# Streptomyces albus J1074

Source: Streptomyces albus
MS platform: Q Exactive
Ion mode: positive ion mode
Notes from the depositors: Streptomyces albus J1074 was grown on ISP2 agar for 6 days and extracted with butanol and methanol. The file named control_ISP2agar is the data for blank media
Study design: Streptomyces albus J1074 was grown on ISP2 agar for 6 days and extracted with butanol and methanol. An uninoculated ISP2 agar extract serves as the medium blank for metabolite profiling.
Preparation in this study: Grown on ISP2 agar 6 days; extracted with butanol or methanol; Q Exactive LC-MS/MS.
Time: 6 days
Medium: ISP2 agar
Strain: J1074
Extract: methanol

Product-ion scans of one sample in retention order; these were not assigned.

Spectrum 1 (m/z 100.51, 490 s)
MZ  INTENSITY
83.0498  77
83.0861  999
89.0024  907
98.0077  293

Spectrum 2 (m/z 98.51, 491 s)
MZ  INTENSITY
81.0705  342
82.9672  67
87.0046  999

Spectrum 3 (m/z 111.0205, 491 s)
MZ  INTENSITY
84.9463  11
88.0048  999
97.0099  275
98.9619  17
106.0149  11

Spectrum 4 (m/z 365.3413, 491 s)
MZ  INTENSITY
81.0704  706
83.0861  376
85.0653  73
85.1017  128
93.0705  91
95.0859  999
97.1015  319
99.0808  109
107.0856  90
109.1016  537
113.0966  86
121.1009  120
123.1170  273
127.1116  310
135.1170  98
137.1324  70
141.1273  126
147.9292  64

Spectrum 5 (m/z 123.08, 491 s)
MZ  INTENSITY
81.0704  365
82.0532  999
95.0499  44
95.0861  56
123.0808  326

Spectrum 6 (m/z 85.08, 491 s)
MZ  INTENSITY
85.0290  213
85.0403  647
85.0481  999
85.0653  226
85.0767  553

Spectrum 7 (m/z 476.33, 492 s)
MZ  INTENSITY
235.0511  51
291.1141  361
347.1768  999
403.2384  123

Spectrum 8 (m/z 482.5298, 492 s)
MZ  INTENSITY
85.1016  18
226.2533  18
230.2485  8
240.2688  8
254.2840  104
258.2789  46
282.3159  23
286.3108  7
464.5187  125
482.5292  999

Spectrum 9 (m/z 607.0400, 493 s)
MZ  INTENSITY
91.0547  615
196.1118  242
204.9736  15
211.9588  999
217.9277  67
229.9691  81
240.0854  16
276.0447  78
302.0047  11
308.9832  42
335.9932  95

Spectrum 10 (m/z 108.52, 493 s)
MZ  INTENSITY
80.0500  488
81.0704  999
85.0075  648
93.0579  577

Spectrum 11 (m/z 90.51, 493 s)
MZ  INTENSITY
84.9463  89
88.0047  999
88.5065  15

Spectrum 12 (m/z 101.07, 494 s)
MZ  INTENSITY
83.0497  106
84.0895  77
89.0026  161
98.0077  27
101.0714  999

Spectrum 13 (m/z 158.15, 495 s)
MZ  INTENSITY
88.1122  9
102.0917  280
122.9917  6
158.1539  999

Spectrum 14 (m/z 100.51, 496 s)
MZ  INTENSITY
83.0861  999
89.0025  554
98.0077  101
98.0601  30

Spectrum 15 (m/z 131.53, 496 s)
MZ  INTENSITY
86.0458  13
86.0971  101
88.0048  999
97.0100  290
103.9560  50
115.9644  279
116.9722  48
121.9662  334
124.0624  12

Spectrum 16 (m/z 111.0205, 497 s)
MZ  INTENSITY
88.0048  999
97.0099  401
98.9618  14
106.0151  14

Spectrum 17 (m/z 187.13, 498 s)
MZ  INTENSITY
83.0861  163
88.0220  999
100.9566  36
105.0484  40
116.9519  613
117.9595  313
118.9675  356
119.9753  239
123.9587  30
134.9625  218
137.8163  26
141.9825  47
142.0682  68
145.9544  71
163.9644  121
187.1264  763

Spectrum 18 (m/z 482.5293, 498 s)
MZ  INTENSITY
85.1018  19
226.2522  19
230.2477  12
240.2683  10
254.2837  107
258.2786  53
282.3152  17
464.5184  122
482.5292  999

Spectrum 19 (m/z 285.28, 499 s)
MZ  INTENSITY
81.0703  53
83.0862  123
84.0814  29
85.1017  329
89.0602  239
95.0860  84
97.1015  118
101.0598  27
103.0758  253
109.1013  56
111.1172  30
117.0914  71
173.1538  58
187.1689  29
191.1794  49
229.2160  999
233.9003  85
247.2271  54

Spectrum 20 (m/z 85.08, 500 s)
MZ  INTENSITY
80.3174  18
82.7810  23
85.0765  999

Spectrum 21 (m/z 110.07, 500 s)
MZ  INTENSITY
83.0610  28
85.0075  6
87.0046  190
93.0452  26
110.0716  999

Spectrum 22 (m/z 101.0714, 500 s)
MZ  INTENSITY
83.0498  32
84.0895  32
89.0025  53
90.0013  20
98.0080  30
101.0714  999

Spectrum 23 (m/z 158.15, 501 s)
MZ  INTENSITY
82.0587  6
88.1127  6
102.0917  243
107.0990  5
116.0451  7
142.0519  6
158.1539  999

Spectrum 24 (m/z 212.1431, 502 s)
MZ  INTENSITY
91.0545  999
97.1015  67
120.0807  111
122.9038  50
206.1159  54
212.1428  556

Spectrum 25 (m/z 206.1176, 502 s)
MZ  INTENSITY
108.9272  36
116.0531  146
123.0442  44
136.0772  39
139.8718  32
150.0263  29
165.0916  39
189.0906  173
191.1428  999
206.1176  834

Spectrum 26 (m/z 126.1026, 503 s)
MZ  INTENSITY
81.0452  11
82.0655  75
83.0608  59
84.0563  34
84.0690  13
84.0812  47
85.0403  11
85.0765  243
86.0844  53
96.0811  47
97.0763  13
98.0717  16
99.0916  13
109.0763  347
111.0787  9
126.1026  999

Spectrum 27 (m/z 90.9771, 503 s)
MZ  INTENSITY
84.9460  63
86.9413  42
88.0048  999
89.0024  498

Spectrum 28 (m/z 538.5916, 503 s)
MZ  INTENSITY
273.1343  30
281.2917  40
282.2764  220
282.3162  38
283.2828  262
286.3112  35
301.0598  49
520.5803  229
538.5917  999

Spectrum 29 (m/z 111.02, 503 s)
MZ  INTENSITY
88.0047  999
94.0655  20
97.0099  293
106.0155  15

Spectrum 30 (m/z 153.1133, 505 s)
MZ  INTENSITY
84.0561  24
85.0765  137
89.0024  38
95.0496  39
95.0609  143
95.0855  23
97.0651  46
107.0854  34
109.0760  28
110.0716  273
111.0798  124
111.0921  246
112.0872  944
132.0664  25
135.1165  38
136.0869  251
153.1134  999

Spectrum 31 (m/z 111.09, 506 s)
MZ  INTENSITY
83.0609  17
84.0814  6
88.0047  638
94.0656  27
96.0687  9
97.0099  216
111.0919  999

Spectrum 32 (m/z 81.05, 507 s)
MZ  INTENSITY
80.1103  6
81.0176  105
81.0453  999
81.0704  104

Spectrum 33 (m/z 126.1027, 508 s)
MZ  INTENSITY
81.0453  26
82.0657  76
83.0610  60
84.0564  50
84.0640  7
84.0687  10
84.0812  52
84.9461  6
85.0400  15
85.0766  277
86.0845  55
96.0810  62
97.0763  10
98.0723  14
99.0919  40
109.0764  381
111.0795  8
126.1027  999

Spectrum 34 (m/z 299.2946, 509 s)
MZ  INTENSITY
81.0705  87
83.0860  140
85.1017  452
89.0602  263
95.0860  111
97.1016  46
101.0602  75
103.0756  207
109.1016  106
125.0961  45
135.1168  78
139.1120  76
149.1326  85
153.1277  80
187.1694  110
205.1957  83
243.2315  999
258.2791  77

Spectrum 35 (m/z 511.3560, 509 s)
MZ  INTENSITY
81.0705  999
92.9161  39
93.0705  179
95.0858  405
107.0858  170
109.1017  220
121.1014  248
123.1171  52
133.1010  52
135.1170  42
137.1321  61
149.1324  149
183.0803  139
187.0752  223
225.0908  425
227.1060  77
239.1075  69
251.1065  191

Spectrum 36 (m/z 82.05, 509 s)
MZ  INTENSITY
81.0454  187
82.0486  262
82.0531  999
82.0657  671

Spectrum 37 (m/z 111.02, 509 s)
MZ  INTENSITY
83.0611  32
84.0813  28
88.0047  999
94.0656  53
96.0686  11
97.0099  301
98.9617  10

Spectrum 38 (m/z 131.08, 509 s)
MZ  INTENSITY
85.0766  217
88.0048  999
89.9405  104
97.0099  286
107.9510  37
115.9646  282
116.9720  51
131.0811  30

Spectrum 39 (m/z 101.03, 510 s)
MZ  INTENSITY
83.0497  899
84.0814  999
84.0893  817

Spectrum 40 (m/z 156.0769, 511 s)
MZ  INTENSITY
98.0478  996
110.0716  631
114.0663  160
139.0740  999
156.0793  71

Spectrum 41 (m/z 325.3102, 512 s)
MZ  INTENSITY
81.0704  664
83.0860  676
85.1016  587
95.0859  725
97.1015  740
107.0859  406
109.1015  424
111.1172  320
121.1013  538
125.0960  526
135.1168  999
139.1115  566
149.1324  943
153.1271  405
163.1481  840
177.1629  442
233.2262  992
251.2373  623

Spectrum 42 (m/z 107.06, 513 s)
MZ  INTENSITY
80.0501  239
81.0568  39
91.0547  296
105.0705  223
107.0607  999

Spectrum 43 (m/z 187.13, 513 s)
MZ  INTENSITY
83.0861  164
88.0220  999
99.0561  27
100.9579  33
116.9519  596
117.9598  300
118.9676  332
119.9752  263
134.9623  232
141.9832  51
142.0683  32
145.9541  110
153.0702  25
163.9652  151
187.1263  657

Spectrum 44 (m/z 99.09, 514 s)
MZ  INTENSITY
81.0704  299
82.0657  999
88.0048  92
97.0098  20
99.0920  458

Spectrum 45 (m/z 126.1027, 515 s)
MZ  INTENSITY
81.0452  30
82.0656  72
83.0610  68
84.0563  66
84.0688  29
84.0813  65
85.0402  30
85.0766  271
86.0843  68
96.0812  56
97.0762  21
98.0715  22
99.0922  45
109.0763  421
111.0797  28
112.0630  8
126.1027  999

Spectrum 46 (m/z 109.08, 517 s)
MZ  INTENSITY
81.0704  170
82.0656  118
92.0499  13
107.0855  13
109.0764  999

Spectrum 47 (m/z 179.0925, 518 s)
MZ  INTENSITY
95.0608  184
96.0560  17
97.0401  30
97.0764  22
110.0719  11
120.0556  31
136.0868  25
137.0821  999
138.1025  34
161.0824  23
162.1027  26
179.0927  175

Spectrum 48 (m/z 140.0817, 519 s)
MZ  INTENSITY
81.0452  20
82.0656  57
83.0246  13
83.0607  13
97.0764  112
98.0717  999
98.9619  18
99.0557  700
99.0918  79
111.0917  21
112.0873  20
116.9721  227
122.0714  453
123.0552  50
123.0918  97
140.0817  854

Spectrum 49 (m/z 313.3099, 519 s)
MZ  INTENSITY
81.0703  84
83.0860  147
85.1018  377
89.0601  316
95.0859  100
97.0652  63
97.1015  85
101.0598  74
103.0758  260
107.0860  31
109.1016  73
117.0913  102
123.1171  37
149.1322  36
163.1472  53
201.1853  39
215.2004  37
257.2471  999

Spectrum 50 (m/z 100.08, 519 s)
MZ  INTENSITY
83.0247  17
83.0861  191
85.0402  111
89.0023  5
100.0761  999

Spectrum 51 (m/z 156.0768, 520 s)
MZ  INTENSITY
84.0823  31
97.0766  46
98.0479  946
98.0966  37
110.0715  690
111.0920  31
114.0661  209
115.0505  31
124.9611  27
139.0740  999
156.0778  55

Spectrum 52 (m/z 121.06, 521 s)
MZ  INTENSITY
81.0453  999
91.0547  120
93.0703  279
94.0654  27
121.0639  859

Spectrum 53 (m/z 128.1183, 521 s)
MZ  INTENSITY
85.0401  21
85.0766  140
86.0607  15
86.0719  11
87.0922  12
111.0920  999
128.1183  140

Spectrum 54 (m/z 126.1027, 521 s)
MZ  INTENSITY
81.0452  11
82.0657  83
83.0610  48
84.0563  68
84.0688  28
84.0815  53
85.0403  13
85.0766  285
86.0844  79
96.0813  41
97.0641  5
97.0762  11
98.0715  35
99.0923  38
109.0764  373
111.0795  10
112.0631  6
126.1027  999

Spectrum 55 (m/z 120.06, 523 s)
MZ  INTENSITY
92.0582  189
93.0452  999
105.0702  612
106.9930  82

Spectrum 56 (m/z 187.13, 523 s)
MZ  INTENSITY
83.0861  136
88.0220  999
95.9647  34
100.9573  40
116.9520  561
117.9596  298
118.9674  203
119.9752  243
131.0855  37
134.9623  168
135.9698  38
141.9841  35
145.9538  52
151.1130  34
163.9647  131
187.1267  696

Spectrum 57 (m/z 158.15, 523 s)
MZ  INTENSITY
87.0558  425
89.9276  18
99.0558  16
102.0918  261
158.1539  999

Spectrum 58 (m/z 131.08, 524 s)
MZ  INTENSITY
85.0766  752
88.0047  999
89.9405  325
97.0100  140
99.0774  53
107.9512  77
115.9643  310
121.9667  236

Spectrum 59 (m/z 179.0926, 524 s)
MZ  INTENSITY
95.0608  172
96.0560  15
97.0400  24
110.0716  22
120.0560  30
136.0868  18
137.0821  999
138.0660  14
138.1026  23
161.0822  20
162.1027  18
179.0927  192

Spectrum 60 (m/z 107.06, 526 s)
MZ  INTENSITY
80.0499  311
91.0549  417
105.0449  39
105.0702  147
107.0608  999
